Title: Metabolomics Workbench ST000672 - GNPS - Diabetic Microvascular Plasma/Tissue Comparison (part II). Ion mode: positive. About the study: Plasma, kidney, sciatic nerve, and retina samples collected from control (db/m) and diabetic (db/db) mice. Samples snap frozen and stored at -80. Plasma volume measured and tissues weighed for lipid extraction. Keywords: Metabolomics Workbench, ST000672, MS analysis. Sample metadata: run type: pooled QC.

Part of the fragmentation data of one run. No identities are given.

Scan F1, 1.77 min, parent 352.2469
59.0631 9
81.0192 15
88.1159 11
149.0266 8
165.1108 20
180.0964 11
181.0971 8
194.1148 46
195.1278 8
208.1383 17
269.1646 9
274.9328 10
306.2394 11
310.1768 8
335.2329 11
335.2806 20
335.3000 11
352.2445 100

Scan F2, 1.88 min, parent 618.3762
88.1176 2
100.1102 1
101.1095 2
102.1037 1
102.1272 19
119.0848 1
120.0892 1
474.2567 8
474.2786 3
519.2477 3
519.2720 1
533.3067 3
533.3383 22
533.3635 6
557.1641 1
601.4454 1
618.3747 100

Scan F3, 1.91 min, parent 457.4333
59.0643 12
88.0790 2
88.1136 86
232.9273 6
328.2908 26
339.1603 7
359.9560 9
369.1886 9
370.2673 7
375.2158 2
397.0518 2
397.1769 10
397.2360 5
397.2923 10
422.2735 15
439.3144 22
440.2856 10
457.4338 100

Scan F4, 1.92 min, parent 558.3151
104.1088 2
358.3337 2
417.3015 100
475.0249 2
497.2003 2
540.3193 8
558.3159 66

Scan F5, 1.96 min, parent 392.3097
88.1129 4
149.0230 51
150.0265 26
167.0340 6
168.0370 3
221.1721 3
250.1789 2
262.1779 15
271.9396 12
276.1945 10
279.1610 2
280.1646 7
296.9204 2
309.1581 2
331.9610 3
331.9914 2
374.3040 4
392.3096 100

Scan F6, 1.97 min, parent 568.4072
104.1075 3
184.0732 12
492.3450 7
510.3552 100
568.4081 13

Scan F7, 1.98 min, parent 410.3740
59.0634 24
88.1115 1
132.1494 1
149.0300 1
150.0304 1
186.0757 2
195.1143 2
224.1096 2
238.1454 2
262.9859 2
307.1863 1
336.2514 1
352.3156 6
369.2101 4
375.2534 9
393.2821 3
393.3204 1
410.3734 100

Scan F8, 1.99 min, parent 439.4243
59.0618 7
88.1134 45
89.0618 4
133.0887 4
214.9598 3
239.1456 9
240.1512 6
250.1738 3
267.2892 27
284.2911 5
285.2936 10
285.3114 6
327.2849 5
335.1782 5
376.3100 3
421.2830 14
422.3578 6
439.4217 100

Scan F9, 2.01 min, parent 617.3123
104.1075 5
327.2821 3
473.2621 34
532.3360 100
617.3160 87

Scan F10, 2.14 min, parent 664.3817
105.0715 3
219.1772 2
265.1053 2
295.1171 5
399.1768 2
407.2403 3
471.2355 3
517.2194 10
527.3000 2
535.2314 14
591.2964 5
647.3563 77
647.4389 2
664.3809 100

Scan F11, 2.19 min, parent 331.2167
91.0540 13
91.0624 12
92.0582 23
98.9847 38
100.9894 3
149.0225 40
150.0265 20
174.9859 13
176.9869 16
205.0877 20
206.0891 24
252.9984 23
254.9933 10
295.1933 100
313.2133 12
314.1468 62
314.1694 4
314.2833 6

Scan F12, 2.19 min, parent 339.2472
82.9970 2
88.1133 3
98.9766 6
102.1301 2
114.9588 2
127.0885 2
155.0792 3
158.9952 12
159.0351 3
218.9193 5
219.0217 8
219.0505 2
278.9054 1
279.0363 2
279.1801 5
279.2195 45
298.2041 6
339.2478 100

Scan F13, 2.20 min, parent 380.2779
164.1009 6
178.1145 6
193.1444 4
195.1188 17
222.1392 23
248.1443 5
250.1776 13
251.0409 17
279.2171 100
285.9464 10
320.2514 10
338.1682 4
338.2357 4
339.2319 6
339.2726 13
357.2873 4
363.3078 30
378.2675 9

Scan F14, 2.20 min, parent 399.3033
199.0743 13
279.2159 100
281.2154 5
296.1964 5
297.2245 6
298.2005 10
299.1617 27
317.1610 6
321.2292 4
321.2466 3
338.9723 6
339.1565 6
339.2260 6
339.2486 6
339.2764 20
340.2777 4
357.2508 4
381.3241 4

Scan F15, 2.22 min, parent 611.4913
295.1947 100
313.2062 4
355.2163 4
551.4344 89

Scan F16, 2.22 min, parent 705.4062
295.1978 3
389.1591 4
449.1644 4
557.4539 5
585.3811 13
585.4422 4
645.3887 5
645.4347 10
664.3723 100
705.4044 67

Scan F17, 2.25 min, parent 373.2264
142.0826 2
271.9373 2
284.2727 5
295.1960 100
303.2224 2
313.1954 2
355.2193 17
355.2528 4
356.1136 11
373.2304 5

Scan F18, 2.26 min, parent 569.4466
59.0625 34
184.0741 90
185.0742 23
200.1657 7
253.0364 23
253.1110 39
313.1017 17
449.1609 21
451.1373 21
468.1430 43
468.1642 73
509.2009 56
509.2471 22
509.2789 100
509.3216 22
509.3352 83
511.3673 22
552.2985 12

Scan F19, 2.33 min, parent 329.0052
59.0674 4
74.0982 3
80.9736 5
88.1228 2
98.9851 74
100.1181 4
174.9926 38
176.9916 20
242.1512 7
250.9980 21
252.9823 3
253.0038 26
255.1183 3
329.0048 100

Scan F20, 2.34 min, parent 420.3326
57.0726 4
88.1151 7
100.1092 2
139.0015 4
149.0265 4
150.0215 3
159.1091 5
171.1378 100
312.9993 10
325.0358 8
335.1963 3
343.0630 7
347.2716 3
367.3353 8
385.3489 13
403.1497 7
403.3023 15
420.3356 52

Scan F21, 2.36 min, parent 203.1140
82.9996 100
83.9994 5
88.1232 5
101.0094 74
101.9508 10
101.9597 14
102.0918 25
102.1293 4
143.0184 33
143.0545 83
151.0748 23
161.0911 5
162.0061 11
168.1065 8
203.1156 90

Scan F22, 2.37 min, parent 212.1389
68.0493 4
84.0824 18
89.0627 12
112.0528 5
113.0704 3
128.0449 11
128.0668 5
129.1369 16
133.0817 5
150.0748 4
153.0973 16
170.0543 9
170.0941 8
170.1102 8
170.1313 7
170.1445 4
195.1234 100
212.1406 74

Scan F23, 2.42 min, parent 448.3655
59.0628 22
59.0768 3
88.1137 12
100.1133 2
328.0128 3
365.1844 2
365.2115 4
367.3285 7
367.3429 3
385.3473 6
388.2328 9
388.2567 8
406.2091 3
413.3080 8
413.3684 2
431.2392 2
431.2985 5
448.3649 100

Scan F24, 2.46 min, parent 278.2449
88.1132 2
98.9766 22
107.0708 3
115.0798 2
149.0739 2
157.0166 2
158.0122 51
194.0882 2
195.1205 3
200.0393 2
218.0675 8
236.1299 2
236.1601 3
243.1246 3
259.9575 2
260.1622 2
261.2441 7
278.2462 100

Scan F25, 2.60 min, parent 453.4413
88.1124 7
89.0626 4
100.1135 38
133.0842 3
151.0938 5
239.1560 11
240.1533 4
319.2921 8
330.3143 4
333.0854 3
333.1291 3
336.3264 10
354.3351 35
370.1812 3
393.2154 8
418.3419 6
436.3683 58
453.4346 100

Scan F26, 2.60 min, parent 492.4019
86.0989 7
88.1100 6
102.1279 62
125.0015 4
163.0158 13
251.0324 6
251.0500 12
295.1958 14
307.1094 24
363.1713 78
409.2322 5
411.0976 5
419.2343 54
432.2253 10
432.2425 11
433.2760 19
475.2989 100
492.4043 38

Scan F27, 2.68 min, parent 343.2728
59.0624 100
84.0835 2
88.1118 46
124.1198 11
127.0884 27
162.9860 3
163.0725 37
256.1647 36
282.2841 12
282.9840 4
283.2602 30
284.2671 63
298.1994 17
308.2673 13
343.2730 77

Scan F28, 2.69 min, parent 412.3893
59.0632 28
83.0909 2
88.1142 6
100.1121 15
325.2851 4
329.2412 1
377.3436 2
394.0288 1
394.3371 2
395.2421 1
395.2757 1
412.3902 100

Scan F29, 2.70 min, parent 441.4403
88.0746 2
88.1134 73
321.2043 2
321.2294 4
323.2234 3
340.1867 4
354.2108 6
380.2524 3
381.2404 2
383.3071 4
397.2671 2
423.3155 2
441.4418 100

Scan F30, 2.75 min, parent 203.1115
60.0470 6
82.9997 100
101.0084 92
101.9498 12
101.9704 4
102.0933 32
102.1277 4
102.9713 13
119.0821 13
123.0823 8
143.0247 48
143.0560 94
161.1021 19
161.9761 7
185.0407 6
186.1072 12
186.1126 27
203.1088 25

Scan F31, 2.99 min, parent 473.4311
88.0769 2
88.1131 94
413.2673 3
473.4316 100

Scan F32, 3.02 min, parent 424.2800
88.1133 2
89.0627 4
133.0844 4
237.1505 11
239.1495 26
266.1602 5
308.2910 4
323.2255 100
325.2809 2
341.2345 5
364.2398 3
364.2595 5
383.2366 4
383.2568 7
407.2538 5
407.3322 10
422.2605 3
424.2838 42

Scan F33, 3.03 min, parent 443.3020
309.2083 19
323.2249 100
341.2372 3
383.2495 16
383.2826 5

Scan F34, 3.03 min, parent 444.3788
59.0632 35
100.1126 2
310.2123 2
315.1797 2
323.2247 4
324.2289 12
384.2520 3
427.3075 2
444.3800 100

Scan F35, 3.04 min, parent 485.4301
83.0870 3
100.1135 45
244.1888 2
307.2536 1
323.2251 6
324.2309 17
384.2468 3
425.2196 1
425.2447 1
425.2823 1
425.3160 4
483.8851 2
485.4327 100

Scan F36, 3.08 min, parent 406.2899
59.0649 5
88.1158 5
207.0318 9
223.0643 10
266.1746 10
283.0441 5
283.2531 14
283.2693 20
305.2423 6
323.2187 39
324.2267 34
346.0175 4
371.3143 17
388.3252 4
389.2199 13
389.3132 4
389.3309 8
406.2928 100

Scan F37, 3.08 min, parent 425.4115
80.9514 3
100.1119 7
158.9763 3
239.1431 5
240.1547 4
323.2244 32
324.2289 100
326.2996 3
342.2321 3
343.1920 7
365.2485 8
365.2999 2
367.2780 10
384.2079 4
384.2487 9
384.2847 5
407.2647 3

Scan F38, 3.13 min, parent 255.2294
79.0558 61
83.0814 62
88.1154 16
108.0438 71
126.0986 19
135.1123 60
154.0546 42
154.0844 21
154.0949 85
168.0959 22
170.0817 67
171.0615 90
171.1104 22
197.1157 96
213.1223 100
213.1542 75
213.1810 75

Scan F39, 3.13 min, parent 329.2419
80.9761 1
98.9848 13
100.1241 1
174.9919 6
176.9868 2
250.9981 5
252.9967 5
269.1955 1
270.1447 1
294.2130 1
311.1599 1
311.3130 1
312.1646 1
312.3199 1
329.2429 100

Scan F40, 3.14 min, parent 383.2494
323.2263 100
341.2355 3
383.2540 36

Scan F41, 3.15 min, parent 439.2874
112.9985 3
169.0255 19
170.0318 7
323.2277 3
336.1885 9
338.2011 100
351.3025 6
356.2092 6
379.2335 14
398.2255 3
398.2628 8
422.2731 41

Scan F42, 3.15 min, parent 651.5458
293.2350 3
307.1100 1
307.1867 1
307.2434 11
325.2570 1
328.2932 1
366.1146 1
367.2840 29
368.2756 1
399.2939 13
399.3214 3
591.5126 6
591.5354 1
610.5016 1
633.5156 1
633.5269 2
649.3842 2
651.5387 100

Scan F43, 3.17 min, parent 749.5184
367.2820 7
391.2115 6
405.2299 8
405.2994 3
437.2592 3
465.2509 21
615.4647 14
629.4802 78
689.4946 100
707.4942 7
749.5204 70

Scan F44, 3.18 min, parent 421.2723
59.0665 3
112.9999 26
154.9280 3
169.0263 92
284.9702 4
298.0114 4
309.2070 9
314.0005 7
321.1346 5
326.0468 6
338.1999 4
338.2078 4
339.2043 32
356.0942 9
368.3428 4
380.2295 7
386.3487 7
421.2708 100

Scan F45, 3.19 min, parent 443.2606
309.2101 16
323.2257 88
341.2387 3
383.2505 14
383.2836 7
425.3770 2
443.2547 100

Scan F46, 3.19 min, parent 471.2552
127.0117 2
323.2371 4
327.2688 4
327.2795 2
327.2955 10
328.2927 75
413.2642 15
436.2898 44
454.2978 11
454.3182 4
471.2574 100

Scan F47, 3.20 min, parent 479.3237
59.0633 23
88.0795 1
88.1129 14
89.1179 2
89.9143 1
309.2185 7
323.2205 2
323.2430 1
383.2491 1
419.2143 1
419.2243 5
479.3248 100

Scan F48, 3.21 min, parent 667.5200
309.2112 24
323.2263 32
327.2267 1
341.2372 2
383.2442 4
607.4948 32
625.5215 1
667.5168 100

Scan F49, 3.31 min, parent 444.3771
59.0631 34
102.1310 1
133.0827 1
185.1167 1
277.2125 1
310.2114 1
311.2947 1
315.1668 1
315.1801 1
315.1980 1
323.2236 3
324.2309 5
384.2602 1
399.2391 1
399.2632 1
427.3044 8
427.3914 1
444.3804 100

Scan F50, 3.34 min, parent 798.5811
149.0224 25
167.0331 8
220.1671 3
221.1767 5
250.1800 3
261.1516 6
279.1587 9
391.2871 100
408.3080 12
413.2727 11
738.3978 2
798.5874 27

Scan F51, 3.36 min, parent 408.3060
57.0731 2
71.0875 2
113.1332 2
149.0229 100
167.0331 14
221.1739 3
250.1786 2
261.1479 4
279.1587 8
391.2836 58
408.3090 5

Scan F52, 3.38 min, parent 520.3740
83.0882 2
88.1134 2
100.1126 40
102.1292 2
130.0989 2
130.1572 5
171.1075 1
324.2039 1
378.3183 3
378.3433 2
399.9766 2
413.2559 3
414.2659 9
414.2820 4
460.2791 2
502.3342 2
503.3065 16
520.3776 100

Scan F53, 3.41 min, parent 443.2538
88.1135 1
102.1290 1
130.9311 1
172.9779 1
174.9205 1
256.9628 1
296.9687 1
309.2074 3
323.2262 23
339.0029 6
356.2193 1
364.9160 1
383.0257 1
383.2043 1
383.2480 1
383.2660 4
408.2644 1
443.2522 100

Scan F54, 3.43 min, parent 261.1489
98.9752 100
99.9785 22
99.9883 13
101.9467 7
116.9151 7
140.0010 12
140.9609 8
141.0062 19
159.0018 11
159.0331 51
160.0017 10
160.0335 25
200.0428 10
200.0601 11
201.0272 7
201.0636 32
201.0982 10
220.0560 8

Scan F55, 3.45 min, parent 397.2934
88.1136 4
102.1255 2
137.1519 3
155.0301 18
173.0435 18
216.9464 2
256.9696 6
276.9427 10
285.1650 31
285.1941 2
292.9623 2
295.1782 2
316.8603 2
318.9263 2
323.2187 2
336.9878 2
337.2099 5
397.2924 100

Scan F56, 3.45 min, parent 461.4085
59.0644 1
123.1189 4
145.1040 1
307.1934 1
312.9843 1
322.2745 4
340.9923 1
360.3285 1
370.3076 1
388.3260 19
401.0508 1
401.2274 1
461.4094 100

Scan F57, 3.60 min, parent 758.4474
88.1134 10
184.0734 2
281.0497 1
281.0646 1
341.0052 1
413.2600 1
414.2631 1
656.3027 1
696.2209 1
705.2363 1
756.0726 1
758.4442 100

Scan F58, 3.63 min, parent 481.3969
84.0807 2
88.1142 48
89.1151 18
90.1186 3
100.1183 1
123.0847 2
169.0284 4
256.9991 8
327.2879 32
345.9462 3
380.2136 1
394.2261 5
394.2569 5
413.2571 5
421.2713 9
421.2966 4
463.3149 11
481.3956 100

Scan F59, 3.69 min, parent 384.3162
73.0298 16
88.1133 85
100.1123 13
102.1294 23
121.0662 13
123.1159 24
175.9151 18
217.9655 13
227.1273 49
255.1223 100
288.9321 60
297.1995 13
297.2292 45
323.9973 14
324.2314 21
367.2039 20
367.2708 71
367.3588 69

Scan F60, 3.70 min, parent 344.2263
88.1124 3
98.9850 22
102.1260 3
153.0683 3
174.9904 14
215.0277 5
228.0876 3
233.0364 3
250.9981 15
251.0471 3
327.0081 38
327.0769 100
327.1980 7
327.2872 2

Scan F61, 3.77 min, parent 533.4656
88.1111 1
123.1181 2
143.1178 12
143.1538 3
231.0173 2
249.0247 3
361.1515 1
394.3361 1
413.2710 1
442.3766 1
446.3741 1
460.3811 5
473.2725 5
515.4577 1
516.2294 1
516.3457 1
516.4472 1
533.4676 100

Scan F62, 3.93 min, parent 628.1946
73.0485 3
147.0661 3
207.0307 8
223.0616 23
238.1528 5
266.9993 25
281.0522 25
297.0816 9
341.0164 16
355.0698 95
371.1023 100
389.1112 3
413.2654 3
429.0856 20
445.1230 32
593.1627 11
611.1684 8
628.1956 83

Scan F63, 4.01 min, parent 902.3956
571.1637 2
649.2101 7
689.2407 7
729.2726 3
767.2868 17
807.3181 14
882.5421 3
885.3651 100
886.3676 3
886.6146 4
887.0841 5
887.3131 14
887.5380 6
887.7646 5
902.3915 14

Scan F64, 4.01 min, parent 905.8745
689.2451 3
767.2847 5
768.2899 4
769.2864 3
770.2967 6
807.3240 4
809.3234 4
810.3136 2
810.3416 2
885.3636 38
886.3671 55
887.3707 29
888.3752 100
889.3726 4
903.3998 2
905.8714 37

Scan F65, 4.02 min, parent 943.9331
59.0638 11
767.2916 6
768.2849 3
807.3213 5
885.3622 100
886.3670 62
887.3626 5
902.3878 9
903.3956 9
904.3402 5
904.8342 6
905.3410 49
905.8401 5
941.3961 2

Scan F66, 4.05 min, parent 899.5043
427.2772 3
714.5143 8
781.2595 2
886.3535 3
890.3644 5
891.3752 100
892.3559 6
892.3867 10
893.3704 3
899.4927 6

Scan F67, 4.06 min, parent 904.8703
691.2455 3
768.2895 3
769.2976 7
809.3289 6
885.3669 27
886.3690 8
887.3738 100
888.3763 19
889.3766 4
904.8698 10

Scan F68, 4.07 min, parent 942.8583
767.2894 3
807.3221 3
885.3676 36
904.3400 100
904.8414 5
907.3542 2
934.3577 5
942.8659 67

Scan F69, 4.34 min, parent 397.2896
59.0639 4
88.1148 4
102.1347 1
155.0309 12
167.0877 1
173.0434 15
216.9469 2
232.9582 2
256.9610 2
268.1700 1
276.9509 2
285.1652 15
337.0328 3
337.1772 3
338.9782 1
355.1492 1
379.3896 1
397.2936 100

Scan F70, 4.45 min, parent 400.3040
57.0743 3
88.0792 3
88.1134 100
100.1144 5
102.1269 3
116.1092 7
121.0674 3
123.1209 2
165.0928 4
271.1529 30
271.1785 6
300.1594 5
325.3063 4
339.9762 3
382.3266 3
383.2785 18
383.3083 5
383.3926 3

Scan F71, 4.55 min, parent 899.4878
385.2782 2
503.1894 67
504.1889 2
695.5056 96
696.5039 8
831.4340 21
880.4974 5
880.5243 8
899.4827 100

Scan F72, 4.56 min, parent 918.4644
223.9715 2
503.1871 42
695.5002 1
733.4638 2
831.4257 19
918.4638 100

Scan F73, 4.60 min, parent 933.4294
518.1624 88
605.1909 2
612.2079 3
837.4513 2
846.3985 17
925.4659 3
933.4396 100

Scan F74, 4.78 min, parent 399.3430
57.0733 7
59.0636 3
81.0739 4
88.1133 7
89.1185 3
101.0952 3
123.1182 12
199.0749 25
256.9641 16
279.0507 3
297.9096 3
298.2141 3
299.1584 43
312.2027 5
338.9666 40
381.3064 6
381.3246 4
399.3456 100
